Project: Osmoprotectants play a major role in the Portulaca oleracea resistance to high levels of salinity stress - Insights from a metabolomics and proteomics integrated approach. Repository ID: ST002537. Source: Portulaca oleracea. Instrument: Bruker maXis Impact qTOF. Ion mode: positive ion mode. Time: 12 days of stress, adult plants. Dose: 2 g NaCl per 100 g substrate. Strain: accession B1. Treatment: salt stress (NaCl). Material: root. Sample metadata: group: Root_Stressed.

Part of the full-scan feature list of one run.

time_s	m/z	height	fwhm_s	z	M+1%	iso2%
414	874.968	9.5e2	40	-	-	-
414	894.317	9.0e2	22	3	85	-
414	300.895	1.2e3	14	-	-	-
414	1042.246	8.6e2	3	-	-	-
414	684.204	7.1e2	4	-	-	-
415	700.843	1.2e3	17	3	64	-
415	354.284	9.7e2	25	-	-	-
415	797.913	8.1e2	3	-	-	-
415	855.285	7.6e2	3	-	-	-
416	933.344	7.3e2	6	-	-	-
416	875.306	9.8e2	6	-	-	-
416	955.688	7.6e2	10	-	-	-
416	315.157	7.5e2	8	-	-	-
416	360.322	7.4e2	4	-	-	-
417	345.136	8.5e2	5	-	-	-
417	378.900	8.7e2	7	-	-	-
417	991.054	7.8e2	4	-	-	-
418	758.555	1.1e3	26	-	-	-
418	453.785	9.5e2	6	-	-	-
418	549.407	9.4e2	40	-	-	-
418	681.493	9.2e2	10	-	-	-
418	1521.975	7.8e2	6	-	-	-
419	661.814	7.4e2	4	-	-	-
419	839.101	9.0e2	14	-	-	-
419	1053.782	7.2e2	5	-	-	-
420	353.267	8.8e2	15	-	-	-
420	723.521	8.8e2	5	-	-	-
420	458.264	8.0e2	6	-	-	-
420	433.331	7.9e2	15	-	-	-
420	359.316	7.8e2	6	-	-	-
420	720.524	7.1e2	9	-	-	-
420	780.556	1.0e3	26	-	-	-
420	797.246	8.8e2	12	-	-	-
421	896.641	1.1e3	26	-	-	-
421	299.873	9.6e2	11	-	-	-
421	489.809	7.3e2	4	-	-	-
421	306.893	8.5e2	13	-	-	-
422	345.133	9.6e2	4	-	-	-
422	526.432	8.4e2	4	-	-	-
422	1010.402	8.4e2	3	-	-	-
